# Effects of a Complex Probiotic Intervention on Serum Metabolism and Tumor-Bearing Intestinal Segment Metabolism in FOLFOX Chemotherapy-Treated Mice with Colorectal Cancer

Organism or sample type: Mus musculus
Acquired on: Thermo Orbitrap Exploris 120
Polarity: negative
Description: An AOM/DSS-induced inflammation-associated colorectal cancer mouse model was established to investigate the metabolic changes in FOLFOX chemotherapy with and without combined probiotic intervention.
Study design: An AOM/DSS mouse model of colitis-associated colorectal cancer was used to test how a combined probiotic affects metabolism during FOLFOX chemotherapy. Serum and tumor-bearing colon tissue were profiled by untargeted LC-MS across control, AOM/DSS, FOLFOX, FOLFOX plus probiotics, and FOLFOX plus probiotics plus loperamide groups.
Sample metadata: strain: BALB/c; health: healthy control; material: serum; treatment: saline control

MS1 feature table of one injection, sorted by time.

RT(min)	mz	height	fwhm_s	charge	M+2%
1.77	611.409	1.3e5	3	-	-
1.78	117.055	1.8e6	3	-	-
1.78	282.250	8.9e5	41	-	-
1.78	843.579	6.0e5	5	-	-
1.78	192.957	3.2e5	10	-	-
1.78	429.239	3.1e5	7	-	-
1.78	84.396	2.9e5	4	-	-
1.78	654.228	2.8e5	6	-	-
1.78	1145.626	2.8e5	3	1	-
1.78	936.593	2.7e5	3	-	-
1.78	87.045	2.7e5	7	-	-
1.78	83.063	2.7e5	5	-	-
1.79	629.319	1.3e6	7	1	-
1.79	642.425	1.3e6	7	1	40
1.79	616.468	1.0e6	3	1	-
1.79	582.312	9.3e5	5	-	-
1.79	393.262	7.8e5	5	1	-
1.79	640.409	4.6e5	5	-	-
1.79	652.232	4.4e5	5	-	-
1.79	1123.629	4.2e5	9	-	-
1.79	1121.626	4.0e5	4	-	-
1.79	162.022	3.5e5	3	-	-
1.79	187.096	3.2e5	6	-	-
1.79	660.301	3.1e5	4	-	-
1.79	593.271	3.1e5	11	-	-
1.79	1128.671	3.0e5	5	-	-
1.79	143.034	3.0e5	3	-	-
1.79	130.087	2.7e5	11	-	-
1.79	912.594	2.6e5	5	-	-
1.79	669.444	2.4e5	5	-	-
1.79	630.248	2.0e5	3	-	-
1.79	518.359	1.9e5	4	-	-
1.79	663.277	1.6e5	4	-	-
1.80	666.468	1.8e6	5	1	-
1.80	1101.656	1.4e6	5	1	53
1.80	616.290	1.2e6	5	1	58
1.80	528.307	8.4e5	6	-	-
1.80	636.258	7.0e5	7	1	-
1.80	632.263	6.3e5	5	1	97
1.80	131.034	5.3e5	13	-	-
1.80	614.274	4.0e5	4	-	-
1.80	908.560	2.9e5	3	-	-
1.80	116.972	2.8e5	11	-	-
1.80	938.607	2.4e5	3	-	-
1.80	145.013	2.3e5	11	-	-
1.80	76.970	1.6e5	5	-	-
1.80	632.353	1.6e5	3	-	-
1.80	707.487	1.5e5	5	-	-
1.80	147.029	1.5e5	7	-	-
1.80	138.019	1.2e5	4	-	-
1.81	1081.688	1.7e6	5	1	43
1.81	94.980	1.4e6	7	-	-
1.81	492.344	1.4e6	6	1	-
1.81	115.039	1.3e6	6	-	-
1.81	193.049	1.2e6	4	-	-
1.81	146.965	8.7e5	10	-	-
1.81	435.250	8.0e5	4	-	-
1.81	664.378	7.5e5	5	-	-
1.81	514.305	7.4e5	5	1	41
1.81	640.334	7.0e5	5	-	-
1.81	1105.738	6.8e5	4	1	-
1.81	796.366	5.3e5	3	-	-
1.81	1125.713	4.3e5	4	-	-
1.81	1108.709	3.7e5	5	-	-
1.81	97.040	3.7e5	8	-	-
1.81	643.309	3.5e5	4	-	-
1.81	459.250	2.6e5	4	-	-
1.81	536.385	2.6e5	5	-	-
1.81	119.016	2.6e5	9	-	-
1.81	659.281	2.4e5	4	-	-
1.81	269.247	2.3e5	11	-	-
1.81	277.216	2.2e5	11	-	-
1.81	565.361	1.8e5	4	-	-
1.81	205.159	1.7e5	9	-	-
1.82	544.315	1.7e6	5	1	38
1.82	433.234	1.5e6	3	1	-
1.82	614.394	7.8e5	5	1	38
1.82	628.231	7.3e5	4	-	-
1.82	177.039	5.9e5	13	-	-
1.82	664.452	4.4e5	5	1	-
1.82	816.572	4.3e5	11	-	-
1.82	652.453	3.7e5	6	-	-
1.82	656.307	3.5e5	5	-	-
1.82	576.284	3.1e5	5	-	-
1.82	641.413	3.0e5	4	-	-
1.82	655.250	2.6e5	3	-	-
1.82	628.409	2.4e5	3	-	-
1.82	259.012	2.4e5	3	-	-
1.82	642.332	2.2e5	4	-	-
1.82	541.325	2.0e5	4	-	-
1.82	311.167	2.0e5	11	-	-
1.82	325.183	2.0e5	9	-	-
1.82	622.369	1.7e5	4	-	-
1.83	1075.632	1.8e6	5	1	-
1.83	1073.623	1.6e6	3	-	-
1.83	1101.709	1.5e6	3	1	-
1.83	538.350	1.2e6	5	1	-
1.83	569.363	1.1e6	5	1	-
1.83	612.258	1.1e6	4	1	42
1.83	182.012	5.4e5	3	-	-
1.83	571.334	4.2e5	5	-	-
1.83	600.327	4.0e5	5	1	-
1.83	639.277	3.6e5	4	-	-
1.83	615.277	2.9e5	6	-	-
1.83	294.178	2.5e5	15	-	-
1.83	131.071	2.4e5	4	-	-
1.83	889.697	2.3e5	5	-	-
1.83	88.004	2.1e5	12	-	-
1.83	305.247	1.6e5	5	-	-
1.83	83.025	1.3e5	9	-	-
1.85	273.169	1.7e6	4	1	-
1.85	638.437	1.3e6	5	1	-
1.85	660.346	1.3e6	5	1	28
1.85	588.258	8.9e5	4	-	-
1.85	201.025	6.7e5	11	-	-
1.85	217.061	6.6e5	11	-	-
1.85	636.302	6.2e5	4	1	-
1.85	604.232	5.6e5	4	1	69
1.85	608.354	5.1e5	4	-	-
1.85	652.277	3.9e5	4	-	-
1.85	630.228	3.1e5	3	-	-
1.85	309.146	2.8e5	3	-	-
1.85	781.389	1.9e5	3	-	-
1.86	409.234	9.2e5	5	1	-
1.86	676.321	6.6e5	4	-	-
1.86	262.058	6.0e5	4	-	-
1.86	590.253	4.9e5	3	-	-
1.86	537.328	4.3e5	4	-	-
1.86	613.383	4.1e5	7	-	-
1.86	494.322	3.5e5	6	-	-
1.86	636.419	3.2e5	5	-	-
1.86	624.422	3.0e5	3	-	-
1.86	959.641	2.7e5	4	-	-
1.86	286.103	2.7e5	3	-	-
1.86	928.565	2.5e5	3	-	-
1.86	295.226	2.4e5	11	-	-
1.86	1107.699	1.7e5	3	-	-
1.86	218.005	1.6e5	8	-	-
1.87	636.346	1.7e6	5	1	-
1.87	151.006	1.3e6	3	-	-
1.87	652.320	8.3e5	3	1	-
1.87	612.302	8.1e5	4	-	-
1.87	226.082	7.0e5	4	-	-
1.87	995.606	6.0e5	3	1	-
1.87	1019.606	5.9e5	4	1	-
1.87	231.076	5.3e5	3	-	-
1.87	628.278	4.7e5	3	-	-
1.87	113.024	4.6e5	13	-	-
1.87	576.329	4.3e5	5	-	-
1.87	588.359	4.2e5	5	-	-
1.87	528.284	4.1e5	5	-	-
1.87	712.331	3.1e5	3	-	-
1.87	570.337	2.8e5	5	-	-
1.87	614.303	2.6e5	3	-	-
1.87	297.242	2.5e5	11	-	-
1.87	630.274	2.4e5	3	-	-
1.87	659.510	2.3e5	8	-	-
1.87	803.588	2.1e5	10	-	-
1.87	618.275	1.9e5	3	-	-
1.87	171.055	1.7e5	4	-	-
1.87	86.024	1.4e5	8	-	-
1.88	628.321	1.6e6	3	-	-
1.88	1097.622	1.5e6	2	1	83
1.88	277.081	1.2e6	3	-	-
1.88	552.306	1.2e6	4	-	-
1.88	552.329	1.2e6	4	1	-
1.88	1124.634	7.0e5	3	1	-
1.88	630.373	6.9e5	4	1	-
1.88	156.990	6.6e5	18	-	-
1.88	599.366	5.8e5	3	1	-
1.88	708.347	5.8e5	4	-	-
1.88	155.001	5.3e5	10	-	-
1.88	598.369	5.1e5	3	-	-
1.88	156.066	4.1e5	3	-	-
1.88	587.366	4.1e5	3	-	-
1.88	179.988	4.0e5	15	-	-
1.88	297.205	3.4e5	5	-	-
1.88	1067.676	2.9e5	3	-	-
1.88	1043.606	2.5e5	4	-	-
1.88	237.060	2.4e5	9	-	-
1.88	975.637	2.2e5	3	-	-
1.88	887.681	2.1e5	6	-	-
1.88	656.353	2.0e5	3	-	-
1.88	952.565	1.8e5	3	-	-
1.88	193.001	1.6e5	7	-	-
1.88	138.587	1.5e5	3	-	-
1.88	114.055	1.5e5	3	-	-
1.89	1074.625	1.1e6	5	-	-
1.89	684.346	8.7e5	3	-	-
1.89	540.328	7.2e5	5	-	-
1.89	248.095	5.4e5	3	-	-
1.89	450.297	4.9e5	3	-	-
1.89	482.313	3.9e5	5	-	-
1.89	660.303	3.2e5	3	-	-
1.89	1127.657	3.0e5	3	-	-
1.89	125.899	2.8e5	12	-	-
1.89	611.369	2.8e5	6	-	-
1.89	235.972	2.5e5	9	-	-
1.89	172.957	2.3e5	8	-	-
1.89	1047.638	2.1e5	5	-	-
